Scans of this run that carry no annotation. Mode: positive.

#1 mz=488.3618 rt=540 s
52.0042,57  137.1330,48  156.1402,48  166.0946,60  188.1050,52  240.9096,48  297.1663,51  311.1385,52  330.8952,100  376.9003,57  414.7997,52  442.2054,61  471.1693,56  485.8423,51

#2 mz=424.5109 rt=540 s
128.9766,55  173.1371,56  181.0956,61  201.2209,56  214.2448,57  222.9061,100  240.9260,78  242.2940,53  242.9102,53  254.2758,59  256.2854,51  280.9051,55  295.2034,56  342.8429,78

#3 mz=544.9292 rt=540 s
195.1059,28  234.1655,23  341.1752,34  402.7579,100  403.2735,51  404.7706,22  419.2454,22  445.3801,24  464.3316,44  464.3610,30  465.3429,27  465.4342,26  489.4820,36  524.2329,24

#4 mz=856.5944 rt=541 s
184.0759,38  342.6902,32  362.9245,30  522.5886,47  524.5873,36  551.2708,38  671.6803,32  729.3885,35  729.4729,70  783.0414,29  788.5477,100  789.5631,64  789.6689,31  790.5857,45

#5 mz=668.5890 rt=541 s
163.1486,100  191.1381,54  193.1499,54  201.1698,52  277.1766,57  285.2849,64  305.1772,59  320.8526,53  325.1968,97  326.2316,64  665.4190,79  666.4000,65  666.5775,55  666.6813,53

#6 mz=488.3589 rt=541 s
117.0868,76  261.0408,79  289.1089,63  308.9132,92  312.9010,72  354.2880,69  355.2598,100  389.3717,63  398.8889,74  418.3700,63  455.9051,68  485.2196,63  485.3597,68  486.4947,87

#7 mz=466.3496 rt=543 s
208.1469,78  254.1176,100  264.2345,64  307.1902,55  364.8634,73  365.1521,72  367.1798,77  380.8868,77  382.2534,58  385.1590,64  411.6922,61  426.3713,72  448.3393,64  463.2926,63

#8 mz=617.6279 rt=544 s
145.1037,17  146.1185,17  147.1003,20  185.1423,21  263.1178,25  276.9228,23  294.1655,24  312.2773,20  320.2943,100  321.2854,28  321.3257,18  335.2610,20  415.8947,17  450.7848,18

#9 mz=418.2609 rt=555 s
97.0291,23  107.0855,24  111.1198,22  147.1153,20  158.9961,31  160.1254,21  184.0750,25  195.1094,21  199.0637,22  268.1267,23  289.1405,21  315.1656,48  341.1776,100  342.1796,39

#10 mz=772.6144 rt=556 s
48.0558,20  184.0735,64  185.0831,32  186.0777,34  226.9533,19  438.4987,79  439.5037,36  493.2846,19  592.9353,19  645.4696,23  768.7881,22  769.4937,100  769.5703,26  770.4871,60

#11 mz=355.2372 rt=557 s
147.0261,18  147.0450,19  167.0339,20  189.0726,30  203.0775,38  218.9363,18  220.1057,18  224.9219,20  231.1181,57  245.1560,18  287.1815,100  288.1909,31  289.1754,56  320.8432,21

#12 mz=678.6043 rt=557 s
76.0059,33  142.0260,26  147.0788,30  184.0777,27  334.2166,32  368.2650,31  368.2876,50  438.5033,84  439.4982,53  439.5258,46  496.8114,36  540.4595,29  676.4410,29  676.5530,100

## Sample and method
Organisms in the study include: Acropora yongei, Pocillopora damicornis, Bryopsis, Halimeda
Mass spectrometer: maXis
Sample: method: maXis instrument
Study: coral-algae laboratory interaction experiments
